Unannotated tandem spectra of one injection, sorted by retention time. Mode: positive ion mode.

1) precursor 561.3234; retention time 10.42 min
561.3220 100
559.3805 33
559.5158 27
311.3127 17
307.8606 14
107.9683 14
173.0815 13
515.3162 12
138.9062 12
176.0414 12
522.3756 12
452.3135 12
393.2631 11
184.1020 11

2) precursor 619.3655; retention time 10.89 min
619.3638 100
209.1595 17
357.1788 16
573.3726 16
617.4125 15
559.3733 13
358.0171 12
471.1369 12
473.2664 12
515.3441 12
249.1081 11
317.2048 11
211.0035 11
248.1302 11

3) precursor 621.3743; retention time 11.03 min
619.3650 100
313.1807 88
553.3882 52
619.4131 34
314.1806 33
619.4635 23
554.3878 21
178.1520 20
310.7687 20
158.9639 20
111.1179 19
318.9944 19
486.9852 19
89.9919 18

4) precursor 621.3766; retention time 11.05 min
619.3640 100
553.3845 49
619.4305 29
314.1862 29
313.1835 22
190.9066 14
284.8114 14
539.9997 13
351.0066 12
249.1079 12
450.9953 12
533.4418 12
289.0844 11
360.2846 11

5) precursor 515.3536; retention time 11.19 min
515.3529 100
513.4128 27
318.7851 15
283.2537 11
309.1280 11
469.3161 11
470.3430 11
162.0517 10
216.9262 10
284.2582 10
139.0770 10
300.8348 10
513.3331 9
469.3778 9

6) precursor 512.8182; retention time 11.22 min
381.7963 100
363.7872 84
387.2512 79
468.9388 74
177.1721 69
134.0181 68
215.1557 62
401.3222 60
157.1250 58
256.2618 58
471.7955 57
510.3426 54
274.2764 52
345.8345 52

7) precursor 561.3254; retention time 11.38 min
561.3243 100
559.5149 90
559.3791 55
515.3206 21
242.2883 17
90.9757 16
200.9512 16
347.1195 16
209.8247 15
158.9648 15
232.8914 15
415.2365 15
536.8744 14
538.8429 14

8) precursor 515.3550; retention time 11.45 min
515.3501 100
337.1576 14
421.1370 13
230.2798 12
266.8604 12
468.1636 12
160.0410 12
453.8024 12
162.0490 10
325.8110 10
159.8098 10
357.8773 10
223.0703 9
308.1534 9

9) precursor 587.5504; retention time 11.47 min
587.5485 100
585.4441 15
78.0487 13
87.0422 12
80.9482 12
414.8672 12
139.0773 11
327.1741 11
511.3228 11
211.1308 11
90.9793 10
220.1001 10
255.2354 10
565.3796 10

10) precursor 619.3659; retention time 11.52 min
619.3657 100
617.5007 15
339.2891 14
183.1430 11
269.2461 10
573.3710 10
515.3435 9
561.0193 9
427.2579 9
101.0937 9
321.3032 9
245.0801 8
551.5488 8
141.1263 8

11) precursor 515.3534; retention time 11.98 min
515.3539 100
236.2576 15
90.9753 13
379.7842 13
226.9526 12
174.9431 12
186.8931 12
444.9575 11
381.8051 11
496.7550 11
513.3866 11
243.9454 10
336.8218 10
319.1154 10

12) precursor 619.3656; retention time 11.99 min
619.3677 100
216.9172 29
215.1554 20
218.9155 18
128.9534 17
80.9533 17
231.0647 17
345.2132 17
439.9691 16
158.0206 15
279.0968 15
279.7182 15
616.5305 14
431.2814 14

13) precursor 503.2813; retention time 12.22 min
503.2809 100
457.2846 37
164.9977 25
458.2820 23
411.2726 21
413.9921 16
140.0374 16
466.1917 16
399.3213 15
466.3934 15
501.2712 14
139.0722 13
399.2318 13
162.9943 13

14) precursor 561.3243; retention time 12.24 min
559.5145 100
561.3221 45
559.3804 41
558.8559 21
515.3191 17
536.3571 13
469.3247 12
516.3144 12
297.1776 11
357.1448 11
559.5716 10
501.3250 10
363.3171 10
266.9808 9

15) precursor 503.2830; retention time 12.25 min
503.2799 100
457.2679 17
184.8939 14
399.2487 12
107.9704 11
182.8741 11
316.9816 11
447.3092 10
252.8741 10
411.3474 10
164.0010 10
191.0248 9
443.3786 9
143.1265 9

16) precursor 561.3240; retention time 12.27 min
561.3231 100
559.3812 60
559.5178 60
515.3146 33
457.2812 23
208.9557 12
307.2999 12
559.6372 12
474.9983 12
495.0389 12
216.9236 11
281.2704 11
124.1085 10
298.9764 10

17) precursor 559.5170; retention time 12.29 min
559.5135 100
162.0621 23
515.3190 23
226.9494 22
80.9446 19
123.1184 19
217.0818 18
218.9397 17
175.0014 17
219.0044 17
508.3245 17
158.9656 17
90.9831 17
148.0894 16

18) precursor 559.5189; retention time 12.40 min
559.5163 100
226.9507 32
135.0016 24
216.9283 22
158.9611 20
235.1534 20
465.5705 18
117.0952 18
557.4073 16
383.9726 16
323.9102 15
490.4409 15
212.0791 15
225.1450 14

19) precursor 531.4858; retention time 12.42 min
531.4837 100
90.9759 24
226.9526 20
158.9707 18
176.0639 14
208.9442 13
336.9907 13
405.1589 13
304.0573 12
398.9450 12
441.2974 12
184.8873 12
379.8022 11
191.0361 11

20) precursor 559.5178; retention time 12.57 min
559.5170 100
87.0448 38
216.9212 35
158.9613 21
174.0951 19
115.8572 18
134.0227 18
90.9764 18
455.5154 18
515.3223 18
355.1791 17
220.9972 16
255.0159 16
515.3620 16

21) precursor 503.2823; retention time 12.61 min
503.2838 100
457.2740 24
164.0645 22
401.2373 18
296.9066 18
399.2377 17
501.3934 17
208.8890 16
161.0208 16
445.2385 15
455.2263 15
176.0676 14
501.2577 14
324.9728 14

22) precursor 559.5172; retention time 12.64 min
559.5167 100
226.9516 86
557.4412 23
90.9792 21
374.9117 21
158.9704 19
175.1380 18
188.1674 18
216.9275 18
298.0201 18
453.2063 16
182.9684 16
518.9197 16
516.2380 16

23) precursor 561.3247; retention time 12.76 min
561.3198 100
559.3834 84
559.5151 49
515.3248 21
176.0703 16
559.2645 15
152.9715 15
305.0765 15
295.1556 14
558.7427 14
90.9734 14
289.0032 13
300.8898 13
380.1796 13

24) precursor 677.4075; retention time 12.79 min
677.4092 100
351.2973 18
270.9745 18
493.0896 16
291.1906 15
675.4424 15
272.0029 14
629.7453 14
673.6341 14
311.1550 14
313.6988 14
372.1626 14
82.9454 14
639.9979 14

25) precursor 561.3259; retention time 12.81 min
559.3828 100
561.3277 85
559.5168 61
218.9225 22
515.3190 20
305.0007 18
559.4358 17
190.9234 16
186.0873 16
555.8110 15
288.1562 15
123.9380 15
222.8838 14
184.8907 13

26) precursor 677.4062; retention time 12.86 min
677.4082 100
119.0496 15
353.7676 13
421.0839 13
243.9423 13
494.9004 13
252.1602 12
106.1336 12
439.2064 12
132.9981 12
158.9640 12
230.9831 12
342.2244 11
358.0127 11

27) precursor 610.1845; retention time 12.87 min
355.0699 100
299.0614 41
239.0939 37
285.0125 35
357.0680 35
356.0711 33
221.0839 25
267.0045 23
281.0511 21
400.9889 19
167.0557 19
417.0356 17
415.0340 16
344.9766 15

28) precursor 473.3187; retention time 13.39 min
473.3179 100
200.0612 53
150.0125 25
202.0654 20
90.9791 18
201.0694 16
243.0800 16
171.0215 14
405.2377 14
183.8807 14
339.2229 14
199.0617 13
250.9559 13
258.8902 13

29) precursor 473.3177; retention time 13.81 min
473.3188 100
468.3188 21
352.3113 20
272.0126 19
353.3493 19
199.0584 18
336.0090 17
397.7578 16
413.2686 16
268.1187 16
311.8740 16
440.7870 16
267.1171 15
365.0847 15

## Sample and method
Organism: Mus musculus
Mass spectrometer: maXis
Sample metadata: genotype: specific pathogen free; method: extraction ethanol-water (9:1); C18 positive ESI; health: healthy; sex: female; extract: ethanol-water (9:1)
Project: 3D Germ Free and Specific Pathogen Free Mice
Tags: mouse
MassIVE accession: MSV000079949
